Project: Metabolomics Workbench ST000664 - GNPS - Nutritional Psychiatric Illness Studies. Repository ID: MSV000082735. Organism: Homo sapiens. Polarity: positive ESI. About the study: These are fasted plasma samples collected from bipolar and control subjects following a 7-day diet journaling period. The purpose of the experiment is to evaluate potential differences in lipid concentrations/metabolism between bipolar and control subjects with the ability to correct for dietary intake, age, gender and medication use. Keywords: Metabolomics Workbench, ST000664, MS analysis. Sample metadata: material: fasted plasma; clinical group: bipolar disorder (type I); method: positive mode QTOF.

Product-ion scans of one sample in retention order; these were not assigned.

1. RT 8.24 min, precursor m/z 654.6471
mass	I(rel)
59.062	0.30
60.066	0.01
311.305	0.02
341.299	0.01
581.246	0.02
596.591	0.01
604.518	0.01
619.538	0.01
636.620	0.03
636.649	0.02
637.305	0.12
637.596	0.01
654.644	1.00

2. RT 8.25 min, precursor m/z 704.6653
mass	I(rel)
59.063	0.10
184.072	0.08
185.076	0.01
262.256	0.01
628.596	0.03
646.609	0.01
669.595	0.01
702.396	0.01
704.658	1.00

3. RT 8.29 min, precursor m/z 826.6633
mass	I(rel)
184.073	0.19
407.312	0.01
643.610	0.01
654.613	0.04
685.610	0.01
767.604	0.01
768.583	0.01
778.603	0.09
779.597	0.01
808.684	0.01
815.695	0.29
816.696	0.02
824.015	0.01
826.665	1.00

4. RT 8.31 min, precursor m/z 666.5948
mass	I(rel)
59.063	0.29
263.238	0.03
264.270	0.05
282.276	0.09
300.288	0.07
311.294	0.06
318.298	0.04
337.272	0.28
369.337	0.47
590.583	0.06
630.608	0.10
631.559	0.64
648.625	1.00
649.565	0.09

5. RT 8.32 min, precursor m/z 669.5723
mass	I(rel)
59.063	0.11
312.294	0.01
369.346	0.02
633.610	0.01
634.548	0.02
651.622	0.03
651.648	0.03
652.315	0.01
652.330	0.02
669.564	1.00

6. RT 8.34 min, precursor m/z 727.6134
mass	I(rel)
59.064	0.05
141.093	0.01
425.323	0.04
426.322	0.04
453.352	0.06
453.381	0.02
454.351	0.10
454.369	0.01
551.496	0.02
552.498	0.03
552.513	0.09
580.517	0.03
669.478	0.09
727.615	1.00

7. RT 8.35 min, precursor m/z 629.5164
mass	I(rel)
59.063	0.83
355.279	0.48
355.296	0.40
356.291	0.62
356.321	0.25
383.313	1.00
384.321	0.75
412.346	0.40
440.380	0.41
496.429	0.26
524.482	0.54
552.510	0.22
594.534	0.23
594.560	0.52

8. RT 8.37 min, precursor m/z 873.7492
mass	I(rel)
184.073	0.17
797.686	0.01
815.694	1.00
873.750	0.14

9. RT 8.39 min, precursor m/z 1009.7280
mass	I(rel)
184.074	0.12
797.688	0.01
815.698	1.00
1009.724	0.22

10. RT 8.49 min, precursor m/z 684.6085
mass	I(rel)
59.063	0.05
88.076	0.60
263.231	0.07
280.265	0.08
282.276	0.11
300.285	0.05
341.017	0.09
392.391	0.09
415.048	0.05
422.400	0.12
537.491	0.05
648.600	0.08
648.629	0.44
666.633	1.00

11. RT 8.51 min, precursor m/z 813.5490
mass	I(rel)
125.000	0.02
184.073	1.00
217.017	0.45
264.268	0.09
265.271	0.06
615.622	0.07
619.522	0.72
632.627	0.04
633.631	0.24
651.641	0.04
672.630	0.03
795.682	0.67
811.069	0.03
813.541	0.36

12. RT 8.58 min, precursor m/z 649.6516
mass	I(rel)
252.269	0.02
253.271	0.01
262.252	0.04
263.255	0.03
264.268	0.24
265.272	0.18
282.278	0.04
283.282	0.03
601.610	0.03
613.609	0.12
631.618	1.00

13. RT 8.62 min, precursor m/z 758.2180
mass	I(rel)
147.066	0.02
184.073	0.02
207.032	0.02
221.084	0.05
281.051	0.21
295.102	0.01
299.061	0.02
326.965	0.02
341.017	0.11
355.069	0.08
415.035	0.08
429.087	0.13
503.106	0.18
758.217	1.00

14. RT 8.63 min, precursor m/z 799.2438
mass	I(rel)
59.063	0.14
184.073	0.01
217.018	0.12
393.034	0.01
411.045	0.22
587.057	0.01
605.072	0.06
781.080	0.01
799.244	1.00

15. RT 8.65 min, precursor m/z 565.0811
mass	I(rel)
116.969	0.03
195.036	0.26
268.949	0.02
286.960	0.01
295.003	0.01
310.995	0.04
329.009	0.11
353.043	0.03
371.054	1.00
565.087	0.07

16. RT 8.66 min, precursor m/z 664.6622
mass	I(rel)
59.063	0.13
266.283	0.01
278.284	0.07
279.287	0.07
280.286	0.03
606.604	0.02
616.635	0.01
628.626	0.04
629.527	0.02
629.550	0.01
644.633	0.01
646.637	0.39
647.552	0.01
664.664	1.00

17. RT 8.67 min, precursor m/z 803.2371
mass	I(rel)
59.062	0.08
184.073	0.30
185.077	0.05
195.033	0.01
341.306	0.02
415.205	0.03
427.251	0.02
609.258	0.02
661.656	0.01
743.527	0.03
768.522	0.01
777.603	0.03
777.631	0.02
803.238	1.00

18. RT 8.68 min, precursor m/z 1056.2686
mass	I(rel)
223.064	0.01
266.999	0.01
281.053	0.03
297.083	0.01
341.014	0.04
355.068	0.14
371.100	0.17
415.033	0.01
429.090	0.08
445.117	0.11
503.103	0.02
519.135	0.02
792.622	0.01
1056.268	1.00

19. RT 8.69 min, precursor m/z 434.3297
mass	I(rel)
104.109	0.02
162.948	0.12
195.039	0.05
196.045	0.03
199.150	0.03
302.219	0.01
319.192	0.04
356.929	0.01
381.314	0.03
399.330	0.01
425.324	0.18
434.335	1.00

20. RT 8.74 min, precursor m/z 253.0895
mass	I(rel)
59.063	0.41
88.938	0.02
114.953	0.02
116.969	0.62
134.979	0.06
152.990	0.03
195.036	1.00
253.089	0.13

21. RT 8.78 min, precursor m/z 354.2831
mass	I(rel)
57.073	0.04
59.051	0.07
87.048	0.05
103.076	0.60
119.067	0.07
163.131	0.16
175.135	0.39
232.979	0.06
233.983	0.11
273.251	0.09
294.011	0.06
319.263	0.06
337.256	0.12
354.281	1.00

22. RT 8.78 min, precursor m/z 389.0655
mass	I(rel)
116.968	0.28
134.980	0.04
152.988	0.02
195.036	1.00
329.002	0.01
371.052	0.20
389.064	0.06

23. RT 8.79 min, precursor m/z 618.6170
mass	I(rel)
236.236	0.01
238.250	0.01
250.251	0.13
252.268	0.03
264.267	0.29
268.262	0.02
282.279	0.05
354.372	0.01
370.352	0.01
588.607	0.02
600.604	0.10
616.641	0.01
618.613	1.00

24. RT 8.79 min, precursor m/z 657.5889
mass	I(rel)
59.063	0.28
355.285	0.17
383.312	0.45
384.317	0.80
411.343	0.47
412.351	0.62
439.376	0.46
440.380	1.00
467.408	0.28
468.410	0.75
495.435	0.14
496.444	0.55
524.469	0.49
622.564	0.12

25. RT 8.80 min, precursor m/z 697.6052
mass	I(rel)
59.063	0.17
148.116	0.02
161.131	0.03
175.148	0.03
229.194	0.03
293.209	0.12
294.218	0.06
311.217	0.11
312.223	0.07
369.349	0.69
370.353	1.00
582.535	0.05
680.566	0.13
697.598	0.98

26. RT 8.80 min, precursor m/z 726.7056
mass	I(rel)
59.064	0.09
369.344	0.16
370.364	0.06
467.417	0.03
563.494	0.03
611.533	0.05
667.484	0.03
668.643	0.06
685.408	0.03
685.583	0.05
691.609	0.02
709.517	0.02
709.619	0.09
726.699	1.00

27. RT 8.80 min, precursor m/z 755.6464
mass	I(rel)
59.063	0.08
264.266	0.02
295.193	0.01
323.228	0.03
454.358	0.01
482.388	0.05
572.475	0.01
580.537	0.03
635.495	0.06
668.641	0.03
670.598	0.08
695.509	0.25
702.495	0.01
755.637	1.00

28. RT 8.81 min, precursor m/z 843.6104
mass	I(rel)
59.063	0.11
184.073	0.36
649.559	0.01
783.570	0.01
825.693	0.02
825.742	0.01
840.896	0.01
840.991	0.01
843.604	1.00

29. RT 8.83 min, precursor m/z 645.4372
mass	I(rel)
268.274	0.02
285.281	0.02
341.304	0.22
342.307	0.42
343.310	0.46
344.314	0.21
607.567	0.05
608.567	0.06
609.574	0.08
610.573	1.00
627.592	0.01
628.585	0.06
645.440	0.37

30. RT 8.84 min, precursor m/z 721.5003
mass	I(rel)
59.062	0.08
184.076	0.04
369.351	0.08
370.354	0.10
425.360	0.06
426.355	0.04
464.276	0.04
580.523	0.06
580.548	0.11
602.522	0.04
647.560	0.08
648.562	0.34
704.577	0.04
721.500	1.00

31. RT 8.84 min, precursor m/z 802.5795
mass	I(rel)
184.073	0.37
185.076	0.06
247.068	0.03
267.266	0.08
285.277	0.02
341.304	0.49
359.314	0.70
427.250	1.00
483.386	0.20
625.459	0.01
767.528	0.03
784.662	0.02
785.557	0.13
802.587	0.22

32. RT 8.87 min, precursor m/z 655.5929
mass	I(rel)
59.063	0.10
59.067	0.03
83.091	0.04
195.034	0.02
341.293	0.31
341.312	0.24
342.327	0.32
369.349	0.04
370.359	0.05
399.320	0.05
607.552	0.07
620.564	1.00
620.596	0.05
655.598	0.50

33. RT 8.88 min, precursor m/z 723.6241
mass	I(rel)
323.225	0.71
341.234	0.14
341.305	0.02
370.354	0.01
379.253	0.09
397.256	0.06
580.367	0.02
607.498	0.04
621.514	0.03
663.517	1.00
681.514	0.02
706.503	0.13
721.226	0.04
723.620	0.07

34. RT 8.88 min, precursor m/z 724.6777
mass	I(rel)
83.087	0.02
100.113	0.36
323.224	0.12
324.228	0.09
341.237	0.02
342.232	0.01
342.303	0.01
380.255	0.02
608.502	0.01
663.521	0.02
664.523	0.28
682.524	0.01
707.502	0.03
724.678	1.00

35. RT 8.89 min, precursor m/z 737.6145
mass	I(rel)
59.063	0.08
264.267	0.04
370.359	0.03
432.277	0.05
632.626	0.02
638.634	0.01
647.534	0.04
650.647	0.04
684.542	0.03
702.579	0.12
702.607	0.02
720.558	0.04
720.617	0.09
737.607	1.00

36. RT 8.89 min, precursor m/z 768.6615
mass	I(rel)
144.100	0.04
184.073	0.17
310.307	0.20
361.263	0.07
467.372	0.45
495.407	0.31
579.531	0.32
627.529	0.13
647.548	0.10
707.565	0.04
708.570	0.39
709.570	0.10
733.519	0.07
768.665	1.00

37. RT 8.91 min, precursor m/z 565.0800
mass	I(rel)
116.969	0.02
195.036	0.22
268.952	0.03
295.006	0.01
310.996	0.04
329.006	0.11
353.044	0.02
371.054	1.00
565.079	0.07

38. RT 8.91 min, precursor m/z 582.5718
mass	I(rel)
116.968	0.02
134.981	0.01
195.036	0.19
268.943	0.01
283.263	0.01
298.310	0.06
311.294	0.08
316.324	0.01
329.004	0.01
369.874	0.01
371.054	0.20
389.064	0.06
565.073	0.01
582.577	1.00

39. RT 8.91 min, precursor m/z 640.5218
mass	I(rel)
195.038	0.03
253.093	0.03
284.298	0.04
311.305	0.04
339.291	0.12
341.306	0.13
371.056	0.04
605.551	1.00
607.567	0.04
621.645	0.02
622.642	0.45
623.316	0.03
623.560	0.04
623.596	0.02

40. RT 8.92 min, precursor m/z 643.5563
mass	I(rel)
267.269	0.04
268.272	0.03
341.304	0.56
342.308	0.55
606.617	0.04
607.563	0.12
608.565	1.00
609.604	0.04
609.829	0.02
609.972	0.03
610.184	0.09
610.376	0.02
610.558	0.03
626.576	0.07

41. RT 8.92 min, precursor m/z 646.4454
mass	I(rel)
341.303	0.07
342.308	0.12
343.310	0.12
344.314	0.11
345.316	0.04
608.568	0.11
609.573	0.12
610.575	0.12
611.576	1.00
629.580	0.04

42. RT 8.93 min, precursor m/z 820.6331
mass	I(rel)
116.968	0.05
134.979	0.01
195.036	1.00
196.040	0.16

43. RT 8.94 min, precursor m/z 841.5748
mass	I(rel)
184.073	0.03
217.018	0.54
647.555	1.00
783.567	0.01
823.717	0.01
841.583	0.93

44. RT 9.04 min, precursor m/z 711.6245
mass	I(rel)
59.063	0.17
60.061	0.01
264.266	0.02
413.352	0.01
578.501	0.01
607.567	0.01
614.472	0.01
632.622	0.02
632.644	0.02
635.630	0.02
638.650	0.01
650.619	0.01
650.647	0.01
711.619	1.00

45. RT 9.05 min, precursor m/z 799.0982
mass	I(rel)
217.017	0.55
393.036	0.03
411.045	1.00
587.056	0.05
605.071	0.35
781.092	0.02
799.101	0.20

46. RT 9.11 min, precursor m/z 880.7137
mass	I(rel)
184.073	0.11
217.018	0.01
686.638	0.10
880.710	1.00

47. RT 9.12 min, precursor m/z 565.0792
mass	I(rel)
116.968	0.03
195.035	0.28
268.951	0.03
295.001	0.01
310.996	0.05
329.007	0.12
353.043	0.03
371.054	1.00
565.082	0.09

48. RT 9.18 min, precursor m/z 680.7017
mass	I(rel)
59.062	0.12
367.332	0.02
369.350	0.12
383.331	0.03
439.197	0.02
495.251	0.02
551.324	0.06
607.389	0.09
645.560	0.07
662.664	0.05
663.451	0.31
663.552	0.02
674.642	0.02
680.693	1.00

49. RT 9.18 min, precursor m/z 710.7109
mass	I(rel)
59.063	0.15
183.173	0.03
411.343	0.82
437.361	0.09
439.376	0.27
465.388	0.38
467.408	0.25
493.421	1.00
495.432	0.03
521.452	0.89
549.479	0.08
652.662	0.04
693.601	0.05
710.704	0.98

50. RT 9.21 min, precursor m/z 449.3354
mass	I(rel)
59.064	1.00
116.967	0.03
149.026	0.03
195.037	0.18
196.039	0.03
197.039	0.05
244.824	0.03
254.083	0.03
254.096	0.04
255.007	0.06
255.096	0.10
255.118	0.06
373.059	0.04
449.335	0.85

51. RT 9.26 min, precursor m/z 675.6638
mass	I(rel)
281.284	0.01
360.351	0.40
638.565	0.01
640.624	1.00
658.637	0.03
675.654	0.07

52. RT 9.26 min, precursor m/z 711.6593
mass	I(rel)
59.063	1.00
411.344	0.87
412.347	0.95
437.361	0.55
438.364	0.72
465.390	0.39
466.397	0.68
493.425	0.27
494.427	0.62
522.456	0.68
524.471	0.31
550.486	0.45
578.520	0.59
640.620	0.46

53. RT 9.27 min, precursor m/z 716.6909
mass	I(rel)
59.063	0.36
714.380	0.01
716.689	1.00

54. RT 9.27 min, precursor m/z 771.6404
mass	I(rel)
59.063	0.62
114.092	0.66
184.074	0.86
341.318	0.25
352.217	1.00
360.343	0.26
431.304	0.38
577.576	0.33
608.559	0.34
686.635	0.89
689.549	0.78
711.542	0.97
716.605	0.37
753.551	0.37

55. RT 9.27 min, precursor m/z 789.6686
mass	I(rel)
59.062	0.02
59.069	0.01
100.114	0.01
184.074	0.25
185.074	0.07
186.078	0.02
494.427	0.01
602.519	0.01
604.531	0.01
685.616	0.01
729.530	0.01
729.559	0.01
787.104	0.05
789.661	1.00

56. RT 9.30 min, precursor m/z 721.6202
mass	I(rel)
59.063	1.00
184.080	0.33
369.349	0.51
370.355	0.90
370.386	0.08
383.328	0.10
451.210	0.34
451.250	0.06
544.488	0.06
580.508	0.23
580.533	0.52

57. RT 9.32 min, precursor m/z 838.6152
mass	I(rel)
419.242	0.10
523.473	0.12
537.443	0.10
543.436	0.29
551.505	0.16
565.477	0.34
595.467	0.11
655.610	0.14
680.619	0.11
761.499	0.18
778.583	1.00
779.608	0.23
821.655	0.10
838.610	0.78

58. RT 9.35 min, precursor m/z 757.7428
mass	I(rel)
100.112	0.30
184.075	0.06
329.241	0.02
337.243	0.05
338.245	0.06
355.245	0.03
361.351	0.02
373.307	0.02
552.499	0.02
675.588	0.84
696.599	0.04
697.580	0.31
698.480	0.02
757.742	1.00

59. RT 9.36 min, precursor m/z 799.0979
mass	I(rel)
217.018	0.59
393.039	0.04
411.046	1.00
587.063	0.04
605.074	0.30
781.083	0.01
799.103	0.16

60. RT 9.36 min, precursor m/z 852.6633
mass	I(rel)
116.969	0.04
184.073	0.04
195.036	0.74
217.020	0.02
551.439	0.02
563.488	0.02
593.510	0.01
658.651	0.12
682.613	0.01
767.604	0.06
792.587	0.03
793.562	0.02
793.629	0.02
852.674	1.00

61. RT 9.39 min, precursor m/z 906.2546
mass	I(rel)
207.032	0.01
221.084	0.04
266.999	0.01
281.051	0.05
295.103	0.02
341.017	0.06
355.069	0.16
400.983	0.01
415.036	0.02
429.088	0.23
503.106	0.02
577.123	0.01
889.232	0.02
906.255	1.00

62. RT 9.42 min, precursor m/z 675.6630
mass	I(rel)
360.351	0.17
640.625	1.00
658.636	0.02
675.662	0.08

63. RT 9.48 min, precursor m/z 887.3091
mass	I(rel)
59.063	0.13
59.082	0.04
184.074	0.14
195.039	0.06
547.464	0.26
587.478	0.09
589.489	0.09
600.504	0.12
601.510	0.06
614.490	0.12
717.588	0.16
869.666	0.14
870.688	0.18
887.298	1.00

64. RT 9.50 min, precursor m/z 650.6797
mass	I(rel)
264.267	0.02
268.302	0.03
282.281	0.01
282.316	0.16
296.332	0.03
300.324	0.02
354.380	0.01
368.390	0.07
382.402	0.01
632.587	0.01
632.665	0.33
633.638	0.01
648.574	0.01
650.676	1.00

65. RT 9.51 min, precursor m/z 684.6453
mass	I(rel)
313.272	0.04
341.305	0.07
367.337	0.01
368.339	0.03
369.350	0.15
383.352	0.08
411.385	0.04
467.402	0.01
649.608	1.00
667.600	0.03
684.638	0.20

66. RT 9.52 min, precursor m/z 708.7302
mass	I(rel)
59.062	0.12
161.133	0.02
279.235	0.01
295.234	0.01
313.273	0.01
367.335	0.04
369.347	0.11
369.382	0.01
371.368	0.01
411.360	0.09
593.517	0.06
673.588	0.03
691.600	0.04
708.726	1.00

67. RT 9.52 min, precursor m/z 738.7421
mass	I(rel)
155.143	0.01
183.174	0.03
211.205	0.02
265.251	0.02
439.377	0.97
465.392	0.31
467.408	0.28
493.424	0.87
495.440	0.22
521.455	1.00
523.466	0.02
549.487	0.66
577.517	0.04
721.633	0.04

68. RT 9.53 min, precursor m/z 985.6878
mass	I(rel)
59.064	0.11
111.092	0.02
195.034	0.03
674.526	0.03
711.626	0.03
793.647	0.04
922.505	0.08
985.696	1.00

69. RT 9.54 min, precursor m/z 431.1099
mass	I(rel)
116.968	0.18
134.979	0.03
152.988	0.01
195.035	0.74
237.083	1.00
431.114	0.06

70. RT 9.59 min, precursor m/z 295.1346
mass	I(rel)
59.064	0.01
114.953	0.02
116.968	0.49
134.978	0.06
152.986	0.03
159.019	0.01
177.026	0.01
195.036	0.88
237.083	1.00
295.136	0.03

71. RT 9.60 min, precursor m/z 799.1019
mass	I(rel)
184.073	0.01
217.018	0.58
393.035	0.03
409.735	0.01
411.046	1.00
587.058	0.05
605.069	0.24
614.599	0.02
781.070	0.02
799.096	0.17

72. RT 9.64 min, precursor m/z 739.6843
mass	I(rel)
59.063	0.50
439.377	0.56
440.379	0.75
465.391	0.56
466.394	1.00
468.409	0.25
493.422	0.26
494.427	0.52
522.460	0.30
524.472	0.25
549.482	0.19
550.486	0.34
552.503	0.40
578.521	0.40

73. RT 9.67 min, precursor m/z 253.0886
mass	I(rel)
59.063	0.40
88.937	0.02
114.953	0.02
116.968	0.66
134.978	0.05
152.989	0.03
195.036	1.00
253.089	0.11

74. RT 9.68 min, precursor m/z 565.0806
mass	I(rel)
116.969	0.02
134.978	0.01
195.035	0.28
237.079	0.01
268.948	0.06
310.994	0.05
329.006	0.13
353.045	0.03
371.053	1.00
565.077	0.10

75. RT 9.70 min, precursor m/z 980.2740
mass	I(rel)
147.065	0.01
207.031	0.01
221.084	0.03
281.050	0.08
295.102	0.02
299.062	0.01
341.017	0.04
355.070	0.08
369.122	0.01
415.033	0.02
429.086	0.14
503.105	0.10
963.248	0.01
980.273	1.00

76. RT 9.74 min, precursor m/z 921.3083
mass	I(rel)
207.028	0.03
221.084	0.13
222.084	0.06
281.051	0.05
295.099	0.15
296.105	0.06
369.122	0.11
370.124	0.08
603.523	0.07
836.653	0.03
885.783	0.05
904.281	0.05
904.809	0.03
921.311	1.00

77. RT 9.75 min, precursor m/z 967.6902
mass	I(rel)
116.966	0.08
195.037	1.00
621.485	0.18
622.469	0.07
622.490	0.17
646.492	0.05
647.513	0.07
648.507	0.05
669.470	0.07
822.643	0.06
822.698	0.12
824.660	0.08
950.717	0.12
950.767	0.05

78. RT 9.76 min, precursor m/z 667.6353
mass	I(rel)
59.063	0.32
166.164	0.02
219.209	0.01
367.334	0.03
368.339	0.01
369.350	0.18
370.340	0.03
370.358	0.08
520.430	0.03
631.620	0.04
632.545	0.08
632.633	0.03
667.628	1.00

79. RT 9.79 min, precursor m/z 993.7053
mass	I(rel)
116.967	0.05
195.035	1.00
647.490	0.05
648.509	0.05
672.516	0.01
823.659	0.02
847.662	0.07
848.677	0.06
850.668	0.02
873.717	0.02
912.525	0.01
933.634	0.03
976.728	0.05
993.706	0.94

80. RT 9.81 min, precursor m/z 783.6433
mass	I(rel)
59.063	0.07
60.064	0.01
184.075	0.05
185.076	0.01
481.413	0.01
541.421	0.01
600.503	0.01
724.489	0.01
781.154	0.01
783.637	1.00

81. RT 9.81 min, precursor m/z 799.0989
mass	I(rel)
217.018	0.53
393.037	0.03
411.044	1.00
587.071	0.02
605.071	0.28
781.076	0.01
799.096	0.14

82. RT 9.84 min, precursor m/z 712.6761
mass	I(rel)
313.272	0.02
341.302	0.10
369.351	0.04
411.380	0.12
425.400	0.01
439.358	0.01
439.411	0.03
467.398	0.02
467.418	0.01
523.478	0.01
675.488	0.01
677.641	1.00
695.665	0.03
712.669	0.16

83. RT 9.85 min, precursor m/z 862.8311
mass	I(rel)
59.062	0.02
195.037	0.03
547.470	0.06
549.486	0.06
551.497	0.02
563.459	0.04
575.500	1.00
577.509	0.05
589.475	0.02
603.529	0.63
804.766	0.03
844.775	0.02
845.703	0.08
862.819	0.52

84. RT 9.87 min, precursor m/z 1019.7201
mass	I(rel)
116.967	0.02
195.036	0.97
599.492	0.04
798.653	0.04
849.683	0.03
874.703	0.02
876.679	0.05
898.684	0.02
899.682	0.02
899.702	0.04
900.712	0.03
901.716	0.04
934.614	0.05
1019.725	1.00

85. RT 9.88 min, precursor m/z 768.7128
mass	I(rel)
467.408	0.41
468.411	1.00
469.413	0.90
493.423	0.26
494.428	0.80
495.429	0.95
496.442	0.16
497.449	0.20
522.457	0.40
523.462	0.63
550.488	0.36
551.493	0.54
578.520	0.41
579.522	0.72

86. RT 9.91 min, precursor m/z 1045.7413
mass	I(rel)
116.968	0.05
195.036	0.97
647.521	0.01
824.673	0.01
851.689	0.02
862.805	0.02
899.713	0.05
900.720	0.05
1028.635	0.01
1045.737	1.00

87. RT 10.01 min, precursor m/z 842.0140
mass	I(rel)
184.072	0.18
521.455	0.18
523.469	0.32
545.453	0.22
547.476	0.22
563.490	0.26
569.457	0.26
575.491	0.32
597.480	0.23
601.534	0.34
602.500	0.19
603.530	1.00
743.005	0.17
783.570	0.44

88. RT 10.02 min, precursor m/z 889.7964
mass	I(rel)
571.465	0.01
573.484	0.03
575.499	0.05
576.505	0.08
577.517	0.51
578.520	1.00
590.486	0.02
599.497	0.03
601.517	0.02
602.521	0.05
604.539	0.02
615.496	0.02
616.498	0.04
872.738	0.26

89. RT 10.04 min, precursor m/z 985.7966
mass	I(rel)
59.063	0.04
195.035	0.06
196.041	0.01
573.482	0.01
599.500	0.02
603.524	0.02
823.669	0.01
886.767	0.01
900.707	0.08
903.722	0.03
925.675	0.28
926.666	0.04
926.699	0.02
985.789	1.00

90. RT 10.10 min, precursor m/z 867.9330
mass	I(rel)
533.444	0.28
535.470	0.51
537.491	0.40
550.531	0.29
561.476	0.52
563.811	0.37
564.798	0.51
573.487	0.79
575.501	0.55
577.509	0.54
578.520	0.65
579.525	1.00
580.531	0.85
594.516	0.46

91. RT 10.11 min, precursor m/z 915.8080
mass	I(rel)
578.521	0.02
600.500	0.02
601.509	0.02
602.517	0.07
603.528	0.46
604.534	1.00
605.540	0.03
606.555	0.06
615.491	0.02
616.501	0.06
880.727	0.02
897.838	0.03
898.749	0.25
912.845	0.02
